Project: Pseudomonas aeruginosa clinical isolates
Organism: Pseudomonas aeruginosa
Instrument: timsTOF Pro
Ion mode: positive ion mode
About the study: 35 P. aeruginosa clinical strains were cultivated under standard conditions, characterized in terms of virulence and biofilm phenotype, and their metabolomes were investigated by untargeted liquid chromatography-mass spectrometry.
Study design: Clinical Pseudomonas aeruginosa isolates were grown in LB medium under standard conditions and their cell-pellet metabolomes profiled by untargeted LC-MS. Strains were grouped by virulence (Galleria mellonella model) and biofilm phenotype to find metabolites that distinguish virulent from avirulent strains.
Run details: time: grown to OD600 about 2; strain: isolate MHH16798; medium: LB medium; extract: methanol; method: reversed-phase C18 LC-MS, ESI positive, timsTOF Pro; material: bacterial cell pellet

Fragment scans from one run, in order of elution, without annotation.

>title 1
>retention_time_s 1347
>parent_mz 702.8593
m/z (Th)	Relative intensity
90.9771	49
91.9791	5
92.9810	6
133.0834	5
173.1145	5
224.9394	11
226.9511	100
292.9310	15
362.9279	16
700.6685	7
//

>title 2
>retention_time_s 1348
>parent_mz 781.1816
m/z (Th)	Relative intensity
57.0338	4
59.0491	3
73.0451	4
90.9774	5
101.0717	4
147.0652	5
176.0657	3
227.0367	3
267.0037	3
781.1815	100
//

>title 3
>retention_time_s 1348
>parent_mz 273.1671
m/z (Th)	Relative intensity
62.9815	9
111.0803	11
151.0566	5
167.0876	7
171.1056	6
212.1420	6
258.1319	9
273.1663	100
//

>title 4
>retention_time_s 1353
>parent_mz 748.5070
m/z (Th)	Relative intensity
57.0345	4
59.0487	3
98.9210	3
156.9543	3
174.1243	3
187.1371	4
194.1167	3
198.1285	3
727.9840	6
748.5074	100
//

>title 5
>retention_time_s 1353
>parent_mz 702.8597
m/z (Th)	Relative intensity
77.0054	4
90.9768	57
156.9539	10
158.9629	17
172.1081	4
226.9514	100
292.9278	12
294.9370	5
362.9251	14
700.8046	4
//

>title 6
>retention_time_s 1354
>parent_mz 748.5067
m/z (Th)	Relative intensity
80.9470	3
101.0727	4
137.0565	4
264.1794	3
362.2517	3
670.4530	3
727.4952	3
727.9809	3
746.7390	4
748.5071	100
//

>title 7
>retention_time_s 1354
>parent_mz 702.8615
m/z (Th)	Relative intensity
45.0326	4
73.0470	3
90.9766	54
156.9530	10
158.9642	13
226.9512	100
294.9388	7
362.9289	11
430.9152	3
700.6731	3
//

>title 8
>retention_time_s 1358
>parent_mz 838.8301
m/z (Th)	Relative intensity
90.9778	100
158.9641	45
214.1600	11
226.9520	89
294.9393	24
362.9257	41
430.9163	32
469.2399	9
496.8893	11
731.4586	11
//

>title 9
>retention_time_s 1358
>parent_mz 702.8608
m/z (Th)	Relative intensity
90.9774	52
156.9545	7
158.9635	11
224.9381	4
226.9521	100
227.9560	8
292.9286	13
294.9383	6
362.9279	7
700.6716	10
//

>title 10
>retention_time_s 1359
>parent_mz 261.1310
m/z (Th)	Relative intensity
72.0810	9
131.9633	12
161.0828	13
194.1160	5
261.1319	100
//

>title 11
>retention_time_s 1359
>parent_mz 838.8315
m/z (Th)	Relative intensity
64.9763	8
87.0439	6
90.9765	100
156.9542	14
158.9648	16
224.9411	7
226.9506	100
292.9283	7
362.9236	28
430.9120	24
//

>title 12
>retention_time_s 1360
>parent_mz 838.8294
m/z (Th)	Relative intensity
90.9772	100
156.9520	8
158.9650	37
226.9520	94
228.9528	9
292.9273	13
294.9359	8
362.9273	53
430.9152	14
496.8877	8
//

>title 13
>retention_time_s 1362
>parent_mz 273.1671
m/z (Th)	Relative intensity
55.0173	6
130.0676	4
165.0860	4
170.0964	7
205.0864	6
237.1878	3
273.1672	100
//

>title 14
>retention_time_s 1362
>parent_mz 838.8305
m/z (Th)	Relative intensity
90.9768	100
156.9536	20
158.9653	31
226.9515	79
319.1278	9
362.9261	35
430.9187	18
431.9130	10
496.8897	10
498.9062	12
//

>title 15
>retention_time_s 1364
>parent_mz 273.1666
m/z (Th)	Relative intensity
59.0610	17
130.0640	14
130.9663	9
134.0586	6
136.0071	12
172.9888	5
216.1399	10
273.1693	100
//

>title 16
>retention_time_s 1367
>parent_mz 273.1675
m/z (Th)	Relative intensity
80.9466	8
82.0738	7
120.0429	8
130.0644	6
137.0965	6
148.0856	7
188.1069	7
204.0602	6
226.0072	6
273.1671	100
//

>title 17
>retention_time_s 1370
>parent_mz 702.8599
m/z (Th)	Relative intensity
90.9763	56
156.9539	8
158.9635	26
174.1296	6
223.0663	5
226.9516	100
228.9548	6
294.9390	7
362.9250	6
700.6696	6
//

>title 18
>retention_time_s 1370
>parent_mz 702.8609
m/z (Th)	Relative intensity
90.9770	56
156.9536	9
158.9660	13
226.9517	100
227.9557	11
292.9302	6
294.9378	15
362.9226	12
700.6792	6
701.1558	9
//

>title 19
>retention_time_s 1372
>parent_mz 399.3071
m/z (Th)	Relative intensity
81.0694	9
92.0579	8
101.0725	9
150.0878	13
156.9568	9
166.1135	9
174.1268	10
194.1156	15
353.2054	13
399.3076	100
//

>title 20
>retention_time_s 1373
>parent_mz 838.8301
m/z (Th)	Relative intensity
90.9763	100
101.0689	10
131.0734	10
158.9648	21
226.9522	88
294.9382	20
362.9261	31
363.9290	7
430.9123	22
498.8957	7
//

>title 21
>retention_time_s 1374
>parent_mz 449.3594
m/z (Th)	Relative intensity
97.1008	13
101.0680	12
160.0661	15
160.1082	13
199.1272	11
226.1697	11
240.1751	11
294.1419	16
407.3276	12
449.3583	100
//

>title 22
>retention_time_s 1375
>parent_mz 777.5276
m/z (Th)	Relative intensity
73.0462	7
96.0800	4
216.1715	3
226.9548	4
355.0671	5
371.1192	4
528.3744	3
708.4904	4
757.0088	4
777.5296	100
//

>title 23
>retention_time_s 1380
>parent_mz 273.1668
m/z (Th)	Relative intensity
62.0599	11
120.0813	8
122.0678	10
130.0650	17
138.0160	6
140.0764	7
145.0856	10
186.0072	7
187.0360	11
273.1683	100
//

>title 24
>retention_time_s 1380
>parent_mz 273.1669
m/z (Th)	Relative intensity
97.0641	6
117.0719	5
118.9712	6
143.1068	8
159.0683	7
160.0696	7
162.9955	5
177.1292	5
205.0422	10
273.1672	100
//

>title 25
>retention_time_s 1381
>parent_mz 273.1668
m/z (Th)	Relative intensity
90.9772	13
99.0813	15
118.9673	14
121.1018	20
125.0917	8
157.0825	17
170.9745	13
191.1072	12
229.0097	8
273.1663	100
//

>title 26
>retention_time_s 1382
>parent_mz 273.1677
m/z (Th)	Relative intensity
62.9815	7
172.0744	5
199.1362	5
201.1267	6
205.0440	8
205.0963	4
208.9973	4
217.0788	4
228.1488	7
273.1674	100
//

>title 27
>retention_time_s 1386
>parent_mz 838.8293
m/z (Th)	Relative intensity
90.9771	100
136.1109	7
156.9553	9
158.9648	35
226.9517	92
294.9373	10
310.2520	7
360.9312	9
362.9263	47
430.9131	27
//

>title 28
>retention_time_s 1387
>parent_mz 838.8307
m/z (Th)	Relative intensity
90.9767	100
156.9537	27
158.9645	45
162.0513	14
226.9520	78
292.9311	12
294.9417	24
362.9272	54
363.9243	14
430.9124	42
//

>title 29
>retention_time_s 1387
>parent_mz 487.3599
m/z (Th)	Relative intensity
45.0346	6
52.9996	7
102.1274	11
104.1105	7
158.9641	7
165.1112	6
194.1151	10
226.9519	7
429.7381	6
487.3615	100
//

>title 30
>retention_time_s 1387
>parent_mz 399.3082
m/z (Th)	Relative intensity
69.0674	7
81.0174	27
94.0251	6
101.0717	15
134.0952	6
150.0871	6
184.1172	6
192.1042	7
251.1214	8
399.3083	100
//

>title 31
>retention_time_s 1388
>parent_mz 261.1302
m/z (Th)	Relative intensity
96.0876	10
121.1016	11
130.0453	6
141.0569	5
217.0924	12
261.1304	100
//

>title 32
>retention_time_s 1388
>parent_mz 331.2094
m/z (Th)	Relative intensity
117.1078	10
134.1004	9
159.0984	9
162.0334	8
170.0964	6
258.1338	8
263.1634	6
300.1642	8
301.1723	7
331.2109	100
//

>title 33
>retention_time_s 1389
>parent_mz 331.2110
m/z (Th)	Relative intensity
117.0725	8
158.0967	14
172.1058	7
194.1168	9
210.1291	7
236.1168	11
259.0999	10
262.7960	12
299.1547	7
331.2093	100
//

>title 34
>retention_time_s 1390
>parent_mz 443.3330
m/z (Th)	Relative intensity
101.0714	13
114.0887	4
170.9699	6
210.1291	5
219.1146	6
239.0683	4
244.2045	4
432.7802	6
441.3709	5
443.3320	100
//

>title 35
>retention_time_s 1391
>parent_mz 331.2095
m/z (Th)	Relative intensity
53.0373	11
117.0725	8
123.0809	9
158.0940	10
199.0897	10
229.1048	8
285.1414	9
299.1562	12
301.1746	8
331.2117	100
//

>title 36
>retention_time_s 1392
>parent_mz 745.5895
m/z (Th)	Relative intensity
57.0336	4
109.1027	5
200.9509	5
214.1585	4
252.1731	4
312.1569	4
338.2784	4
740.1563	5
743.7194	4
745.5902	100
//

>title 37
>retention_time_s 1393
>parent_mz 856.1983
m/z (Th)	Relative intensity
73.0451	7
90.9768	6
209.0287	5
243.9489	5
300.0605	6
305.1086	5
357.0670	7
358.0702	6
854.6758	7
856.1986	100
//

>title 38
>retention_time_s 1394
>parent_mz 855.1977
m/z (Th)	Relative intensity
73.0467	21
74.0450	6
75.0422	6
174.1293	7
208.0354	6
281.0491	7
355.0687	5
356.0692	7
373.0990	5
855.1953	100
//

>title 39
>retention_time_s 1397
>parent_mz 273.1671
m/z (Th)	Relative intensity
80.9479	8
106.0872	7
136.0076	7
151.1086	5
181.0875	9
237.1824	8
241.0914	6
273.1667	100
//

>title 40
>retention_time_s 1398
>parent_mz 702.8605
m/z (Th)	Relative intensity
90.9771	58
156.9522	6
158.9655	13
207.0311	4
226.9516	100
227.9568	4
228.9560	5
292.9238	5
294.9391	5
362.9295	16
//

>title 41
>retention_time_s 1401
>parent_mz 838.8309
m/z (Th)	Relative intensity
90.9771	100
158.9642	13
226.9519	66
227.9536	8
294.9224	6
362.9266	28
363.9269	7
430.9128	22
760.3950	6
803.0557	5
//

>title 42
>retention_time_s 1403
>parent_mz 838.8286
m/z (Th)	Relative intensity
90.9769	100
156.9520	7
158.9633	18
226.9040	7
226.9515	56
294.9400	11
362.9283	20
371.1524	7
430.9120	9
498.8935	9
//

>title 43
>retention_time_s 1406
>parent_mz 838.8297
m/z (Th)	Relative intensity
90.9766	100
158.9651	27
226.9528	72
305.1108	10
362.9265	37
414.2872	8
430.9195	20
448.3189	8
498.8981	8
677.4376	7
//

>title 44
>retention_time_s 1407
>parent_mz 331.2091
m/z (Th)	Relative intensity
73.0270	12
159.1018	8
170.0987	8
199.0585	12
209.1216	8
259.1199	10
260.1245	8
271.1203	9
298.1417	11
331.2101	100
//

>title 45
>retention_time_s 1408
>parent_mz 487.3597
m/z (Th)	Relative intensity
81.0172	5
90.9760	8
106.0640	7
119.0768	5
194.1151	12
195.1079	6
226.9489	8
353.1734	6
465.3382	6
487.3606	100
//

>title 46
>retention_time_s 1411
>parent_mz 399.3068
m/z (Th)	Relative intensity
81.0179	23
81.0717	11
90.9754	7
94.0264	7
95.0854	9
96.9896	12
345.1928	8
353.2062	10
371.8118	11
399.3088	100
//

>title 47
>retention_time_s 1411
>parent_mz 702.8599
m/z (Th)	Relative intensity
73.0470	6
90.9769	45
133.0857	6
158.9645	6
198.1314	5
226.9513	100
250.1564	5
294.9364	10
362.9239	11
700.6630	16
//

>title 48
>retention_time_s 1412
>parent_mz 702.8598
m/z (Th)	Relative intensity
90.9767	52
148.1121	5
158.9637	14
221.1140	5
226.9517	100
240.1786	9
294.9396	14
355.0703	5
362.9264	7
700.6660	8
//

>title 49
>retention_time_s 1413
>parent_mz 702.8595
m/z (Th)	Relative intensity
90.9766	48
158.9635	8
223.0909	4
224.9412	4
226.9520	100
294.9402	8
362.9284	10
369.2238	4
430.9131	5
700.6666	7
//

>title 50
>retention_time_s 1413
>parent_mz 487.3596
m/z (Th)	Relative intensity
81.0177	12
90.9763	13
102.1325	9
158.9645	24
165.1120	8
194.1126	21
226.9518	13
233.1204	9
445.3506	8
487.3598	100
//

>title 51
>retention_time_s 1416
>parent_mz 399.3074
m/z (Th)	Relative intensity
81.0180	22
81.0708	7
90.9760	8
101.0720	8
170.0965	9
198.1333	7
214.2498	7
236.1212	8
286.1581	7
399.3079	100
//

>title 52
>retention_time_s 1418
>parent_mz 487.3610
m/z (Th)	Relative intensity
90.9758	10
118.0852	6
158.9658	7
204.1727	6
216.9187	5
260.1446	6
277.1808	5
279.1919	6
396.1991	6
487.3605	100
//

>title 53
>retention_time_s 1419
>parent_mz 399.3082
m/z (Th)	Relative intensity
81.0176	10
122.0570	6
136.0730	14
148.0337	6
172.1119	8
194.1144	8
198.1263	9
201.0577	7
275.2140	7
399.3070	100
//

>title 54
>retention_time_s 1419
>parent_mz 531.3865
m/z (Th)	Relative intensity
60.0452	7
90.9770	6
120.0792	5
130.0678	6
174.1290	8
226.1599	6
237.1178	5
294.9406	7
432.3629	6
531.3859	100
//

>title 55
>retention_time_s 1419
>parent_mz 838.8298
m/z (Th)	Relative intensity
90.9766	100
106.0643	12
156.9539	18
158.9650	19
226.9518	75
294.9372	13
362.9233	33
430.9136	29
836.5706	22
837.0738	13
//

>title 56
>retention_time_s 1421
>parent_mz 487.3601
m/z (Th)	Relative intensity
80.9487	10
165.1136	11
190.1006	9
194.1146	14
195.1178	13
202.1593	12
226.9508	29
232.1132	9
346.1571	10
487.3601	100
//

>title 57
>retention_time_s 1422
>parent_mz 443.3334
m/z (Th)	Relative intensity
82.9440	5
89.0603	7
90.9770	8
162.1312	6
170.9706	8
185.0694	9
249.1418	7
345.2305	6
377.1887	8
443.3331	100
//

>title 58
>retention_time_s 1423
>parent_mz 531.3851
m/z (Th)	Relative intensity
90.9755	8
91.0566	7
193.0862	5
196.1093	6
206.0936	5
210.1281	8
225.1367	6
529.4610	17
529.8233	6
531.3851	100
//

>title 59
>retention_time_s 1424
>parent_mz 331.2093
m/z (Th)	Relative intensity
98.9835	8
128.9529	10
132.0790	8
152.0805	8
158.0953	19
171.1046	15
217.0856	8
299.1555	12
300.1603	8
331.2105	100
//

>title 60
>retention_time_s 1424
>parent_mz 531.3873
m/z (Th)	Relative intensity
90.9770	14
141.0684	6
158.9647	18
159.1064	6
202.1601	7
226.9536	8
395.0744	6
463.3387	6
529.4589	8
531.3866	100
//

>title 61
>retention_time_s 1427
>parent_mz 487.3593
m/z (Th)	Relative intensity
80.9478	15
81.0192	14
90.9786	15
101.0706	7
122.0556	7
165.1130	15
194.1174	8
216.9244	13
226.9537	15
487.3594	100
//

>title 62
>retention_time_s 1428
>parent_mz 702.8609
m/z (Th)	Relative intensity
89.0585	6
90.9766	64
158.9652	15
160.1098	5
226.9513	100
336.2705	6
355.0751	6
362.9266	7
430.9146	7
700.6771	9
//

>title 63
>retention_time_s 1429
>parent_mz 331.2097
m/z (Th)	Relative intensity
128.9541	7
141.0683	10
144.0810	6
157.0929	9
171.1030	14
273.1471	7
274.1683	8
315.1869	8
317.2090	7
331.2102	100
//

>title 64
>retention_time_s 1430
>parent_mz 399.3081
m/z (Th)	Relative intensity
55.0554	7
74.0960	10
81.0188	21
85.0999	6
94.0255	9
137.0817	7
194.1148	6
224.9413	7
333.2703	6
399.3086	100
//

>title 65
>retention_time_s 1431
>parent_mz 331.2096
m/z (Th)	Relative intensity
98.9830	9
109.1008	12
156.0806	8
211.1295	9
214.1608	10
223.0651	8
223.1305	9
300.1593	13
301.1697	9
331.2101	100
//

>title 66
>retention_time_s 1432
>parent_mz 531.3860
m/z (Th)	Relative intensity
90.9768	15
158.9635	18
174.9380	6
203.0815	7
226.9501	16
246.2292	6
263.1611	7
402.3119	6
529.4572	6
531.3856	100
//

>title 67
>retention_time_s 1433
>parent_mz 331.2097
m/z (Th)	Relative intensity
77.0027	8
98.9834	8
106.0660	9
144.0775	17
147.0568	8
157.0899	13
208.1134	9
285.1446	12
301.1665	9
331.2100	100
//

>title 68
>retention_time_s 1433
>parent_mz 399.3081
m/z (Th)	Relative intensity
76.0757	8
81.0192	12
94.0265	11
98.9818	10
145.0856	8
165.1133	9
192.0983	11
237.1676	9
270.9471	8
399.3083	100
//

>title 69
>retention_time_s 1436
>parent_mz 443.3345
m/z (Th)	Relative intensity
87.0555	8
101.0723	4
149.1193	9
159.1158	5
174.1285	4
191.0789	6
209.1011	6
355.1816	5
441.4287	5
443.3344	100
//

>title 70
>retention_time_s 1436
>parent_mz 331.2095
m/z (Th)	Relative intensity
59.0476	11
105.0676	8
121.0652	6
172.1117	9
185.1168	6
194.1174	7
275.1571	5
300.0927	10
300.1583	6
331.2101	100
//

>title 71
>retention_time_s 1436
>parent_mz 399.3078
m/z (Th)	Relative intensity
59.0596	8
81.0180	29
94.0267	5
101.0741	5
109.0466	12
181.0834	5
331.0989	5
352.1843	5
380.2475	5
399.3072	100
//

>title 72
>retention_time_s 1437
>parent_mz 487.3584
m/z (Th)	Relative intensity
90.9767	6
108.0408	8
111.1206	7
121.0636	8
165.1113	14
176.0693	6
194.1157	8
226.9516	11
453.3202	6
487.3594	100
//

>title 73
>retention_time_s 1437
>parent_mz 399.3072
m/z (Th)	Relative intensity
81.0179	19
94.0264	5
133.0854	7
165.1079	7
171.1056	7
194.1148	11
226.9550	7
338.1255	9
370.3418	9
399.3086	100
//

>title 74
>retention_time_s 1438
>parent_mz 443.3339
m/z (Th)	Relative intensity
55.0532	7
119.0855	12
147.0860	9
216.9255	5
226.1225	8
243.1809	8
315.1529	6
326.2349	8
413.3087	7
443.3333	100
//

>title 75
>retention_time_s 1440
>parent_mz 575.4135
m/z (Th)	Relative intensity
174.1265	5
176.0675	6
198.1267	5
212.1449	5
224.1433	5
294.2199	5
362.2844	5
441.3182	7
573.5272	6
575.4130	100
//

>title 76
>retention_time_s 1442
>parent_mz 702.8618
m/z (Th)	Relative intensity
90.9765	94
158.9633	23
198.1290	14
226.9501	100
227.9557	12
294.9392	45
357.1310	11
362.9250	15
430.9147	13
700.6712	22
//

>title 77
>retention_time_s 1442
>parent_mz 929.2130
m/z (Th)	Relative intensity
73.0469	58
207.0328	24
250.9687	9
268.9984	12
282.0504	8
284.0475	11
356.0646	9
371.1025	12
430.0873	10
929.2149	100
//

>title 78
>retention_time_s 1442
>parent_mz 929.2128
m/z (Th)	Relative intensity
73.0465	35
147.0647	12
207.0331	19
223.0628	18
283.0525	11
356.0726	12
357.0646	13
372.1026	12
431.0840	12
929.2122	100
//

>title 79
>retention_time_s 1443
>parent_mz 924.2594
m/z (Th)	Relative intensity
73.0461	100
147.0661	19
207.0328	32
265.0199	22
266.9986	30
281.0510	37
341.0177	14
355.0706	43
356.0701	18
371.1016	28
//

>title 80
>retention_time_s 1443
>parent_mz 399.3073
m/z (Th)	Relative intensity
81.0201	10
105.0774	7
121.0805	7
144.0775	7
151.0942	7
192.0980	7
194.1171	8
232.1083	7
242.1240	7
399.3084	100
//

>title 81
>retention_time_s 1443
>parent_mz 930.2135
m/z (Th)	Relative intensity
74.0473	6
131.0867	5
147.0657	8
226.9506	6
239.0066	9
251.9725	6
281.0539	9
284.0485	6
356.0732	6
930.2137	100
//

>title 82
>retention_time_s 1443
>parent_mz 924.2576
m/z (Th)	Relative intensity
73.0464	100
147.0660	28
207.0329	81
266.9991	42
281.0509	45
341.0175	19
355.0708	69
356.0692	17
371.1027	22
429.0893	18
//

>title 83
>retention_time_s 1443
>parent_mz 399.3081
m/z (Th)	Relative intensity
55.0542	8
59.0597	10
81.0183	8
89.0602	8
90.9758	8
94.0255	9
127.0413	9
128.9578	8
165.1136	9
399.3065	100
//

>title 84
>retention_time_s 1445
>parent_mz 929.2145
m/z (Th)	Relative intensity
73.0458	30
147.0674	12
148.0692	6
207.0352	13
221.0841	6
266.9965	9
355.0693	6
356.0717	11
357.0693	7
929.2152	100
//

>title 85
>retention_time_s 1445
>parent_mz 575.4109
m/z (Th)	Relative intensity
146.0972	6
174.1289	7
242.9268	5
296.2347	8
306.2196	5
334.2495	8
363.1595	7
406.3480	8
573.5242	6
575.4096	100
//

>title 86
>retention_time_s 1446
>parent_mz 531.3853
m/z (Th)	Relative intensity
145.0759	5
158.9618	7
170.0932	6
203.0816	5
262.1506	5
420.3575	6
446.8097	8
529.4119	6
529.8093	5
531.3866	100
//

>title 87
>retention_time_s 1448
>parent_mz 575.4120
m/z (Th)	Relative intensity
174.1288	5
186.0775	6
215.1642	5
263.1694	5
308.2438	5
310.2477	7
495.7791	7
573.4962	9
573.5201	7
575.4112	100
//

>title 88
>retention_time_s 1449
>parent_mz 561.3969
m/z (Th)	Relative intensity
161.1206	7
172.1119	7
213.1550	8
237.1461	7
254.1938	8
294.2223	8
296.2391	8
559.5224	8
559.8929	7
561.3951	100
//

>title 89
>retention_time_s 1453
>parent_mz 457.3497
m/z (Th)	Relative intensity
79.0210	8
87.0571	9
90.9759	6
121.0874	7
129.0654	6
159.9707	6
190.1633	5
191.0804	7
447.7757	8
457.3503	100
//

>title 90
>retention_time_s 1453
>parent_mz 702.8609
m/z (Th)	Relative intensity
57.0693	8
64.9764	6
90.9764	81
158.9639	34
174.1248	12
223.0621	8
226.9512	100
254.1979	7
657.7584	7
700.6711	17
//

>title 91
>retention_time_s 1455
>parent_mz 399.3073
m/z (Th)	Relative intensity
59.0588	9
81.0171	10
136.0691	15
158.9632	9
192.1005	10
238.0982	9
262.0793	12
275.1370	10
326.1890	8
399.3075	100
//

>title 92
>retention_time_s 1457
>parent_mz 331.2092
m/z (Th)	Relative intensity
55.0553	10
80.0238	6
91.0564	7
98.9831	9
99.0444	6
126.0633	6
158.0967	15
173.1171	7
300.1630	9
331.2115	100
//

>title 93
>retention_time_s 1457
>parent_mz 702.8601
m/z (Th)	Relative intensity
90.9767	100
120.0858	11
158.9667	22
226.9516	82
267.0039	12
294.9414	35
342.0175	13
362.9264	46
430.9131	25
503.3057	21
//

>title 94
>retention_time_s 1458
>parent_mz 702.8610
m/z (Th)	Relative intensity
90.9763	43
91.9773	7
156.9525	6
158.9636	17
226.9510	100
353.6647	5
362.9236	9
362.9378	5
487.2873	5
700.6726	11
//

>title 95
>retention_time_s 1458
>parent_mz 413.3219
m/z (Th)	Relative intensity
45.0314	6
90.9746	5
90.9844	6
160.0641	10
175.1139	8
216.1739	5
232.9772	4
257.1021	9
413.3227	100
//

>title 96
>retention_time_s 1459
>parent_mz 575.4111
m/z (Th)	Relative intensity
58.0728	11
186.1214	6
227.1657	6
300.2646	6
409.3654	6
420.3577	10
473.3780	7
546.4985	6
573.5258	14
575.4136	100
//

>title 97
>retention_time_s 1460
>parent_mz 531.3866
m/z (Th)	Relative intensity
103.0139	6
135.0069	7
140.0295	6
172.1096	6
199.1335	7
247.2235	7
251.1265	8
251.1594	9
271.1169	6
531.3858	100
//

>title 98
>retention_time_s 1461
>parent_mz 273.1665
m/z (Th)	Relative intensity
101.0706	12
136.0129	3
156.1740	3
176.9839	4
183.1044	4
258.1240	3
273.1672	100
//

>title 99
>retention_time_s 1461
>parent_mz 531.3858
m/z (Th)	Relative intensity
90.9759	15
203.0799	6
226.9523	9
276.1568	5
348.1756	7
359.2547	5
390.3199	5
489.3137	5
489.4068	6
531.3848	100
//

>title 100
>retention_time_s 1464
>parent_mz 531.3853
m/z (Th)	Relative intensity
71.0835	8
90.9769	6
158.9645	8
172.1154	5
178.1137	8
191.0333	6
222.1268	6
261.0398	7
293.2104	8
531.3860	100
//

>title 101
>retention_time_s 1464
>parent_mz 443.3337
m/z (Th)	Relative intensity
117.0947	5
147.1035	4
175.0329	5
176.1424	5
230.1901	5
242.0042	5
302.2823	5
309.1243	4
322.2529	5
443.3336	100
//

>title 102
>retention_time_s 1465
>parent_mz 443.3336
m/z (Th)	Relative intensity
81.0679	6
116.0517	4
205.1008	7
214.1600	5
232.1081	4
300.2663	4
307.1546	5
331.3236	4
345.1552	5
443.3347	100
//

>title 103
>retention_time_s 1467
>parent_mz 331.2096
m/z (Th)	Relative intensity
91.0531	8
98.9817	9
101.0804	7
102.1261	8
171.1036	7
184.1116	7
226.0637	11
243.1176	9
261.1536	8
331.2102	100
//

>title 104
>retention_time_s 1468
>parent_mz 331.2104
m/z (Th)	Relative intensity
80.9730	10
98.9851	9
119.0874	10
158.0953	9
172.1120	10
196.9855	10
208.1103	12
222.1228	10
224.1422	10
331.2095	100
//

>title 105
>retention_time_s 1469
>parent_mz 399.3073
m/z (Th)	Relative intensity
81.0175	20
95.0842	7
128.9550	6
158.0957	7
158.9634	6
194.1179	8
216.0796	7
263.9523	8
327.1470	7
399.3094	100
//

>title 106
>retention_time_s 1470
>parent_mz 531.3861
m/z (Th)	Relative intensity
69.0710	7
139.0375	8
157.0783	6
170.0901	7
212.1429	8
216.1714	7
252.1731	6
281.1744	7
472.3927	11
531.3864	100
//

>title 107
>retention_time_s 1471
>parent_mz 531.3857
m/z (Th)	Relative intensity
90.9783	11
153.0910	4
156.9484	5
158.9636	4
208.1126	4
226.9536	5
252.0839	5
276.1802	5
508.3362	5
531.3854	100
//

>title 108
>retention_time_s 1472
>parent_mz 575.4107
m/z (Th)	Relative intensity
70.0725	8
109.1007	5
148.1086	6
172.1142	6
179.0032	5
185.1199	6
211.1297	5
212.1423	6
233.1257	6
575.4113	100
//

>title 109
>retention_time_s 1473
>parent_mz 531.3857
m/z (Th)	Relative intensity
70.0648	5
77.0041	6
81.0731	5
174.1304	6
177.1129	6
261.1443	5
292.2054	6
502.4349	5
529.4539	6
531.3849	100
//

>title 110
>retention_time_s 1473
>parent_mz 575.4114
m/z (Th)	Relative intensity
57.0704	7
95.0869	7
133.9607	6
136.1205	7
209.1265	6
240.1731	7
283.2304	7
308.2352	9
464.4224	5
575.4120	100
//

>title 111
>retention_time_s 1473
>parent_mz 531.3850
m/z (Th)	Relative intensity
101.0702	8
158.9635	14
191.0721	6
198.1333	6
222.1263	11
241.1837	6
263.1964	5
297.2434	6
487.3907	6
531.3840	100
//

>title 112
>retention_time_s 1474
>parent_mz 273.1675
m/z (Th)	Relative intensity
107.0850	7
157.1043	8
185.1146	5
190.9984	10
273.1686	100
//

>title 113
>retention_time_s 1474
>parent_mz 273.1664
m/z (Th)	Relative intensity
62.9292	12
156.0922	5
205.0442	4
214.1607	5
218.0956	6
273.1668	100
//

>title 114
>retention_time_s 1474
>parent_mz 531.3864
m/z (Th)	Relative intensity
89.0585	5
132.9879	4
158.9655	5
174.1266	4
222.1478	4
236.1386	4
260.0914	5
304.1907	7
352.2932	4
531.3876	100
//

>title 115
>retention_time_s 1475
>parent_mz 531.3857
m/z (Th)	Relative intensity
59.0597	7
226.9538	13
244.9249	4
374.2942	6
388.3035	5
434.3602	5
446.2778	5
497.3866	5
529.4614	4
531.3873	100
//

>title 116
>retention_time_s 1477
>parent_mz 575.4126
m/z (Th)	Relative intensity
169.0889	10
197.1183	8
211.1394	8
242.9198	8
249.1096	10
316.2049	9
354.3172	8
371.1236	8
573.5222	10
575.4124	100
//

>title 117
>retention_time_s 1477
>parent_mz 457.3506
m/z (Th)	Relative intensity
60.0433	13
90.9771	8
120.0826	9
147.1009	10
184.9804	15
248.1088	10
258.2191	11
303.2010	8
371.2436	8
457.3482	100
//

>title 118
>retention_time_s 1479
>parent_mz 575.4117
m/z (Th)	Relative intensity
145.0876	6
174.1267	6
195.1231	6
228.1731	5
251.1326	5
311.2558	5
460.3854	5
515.4742	5
573.5217	12
575.4114	100
//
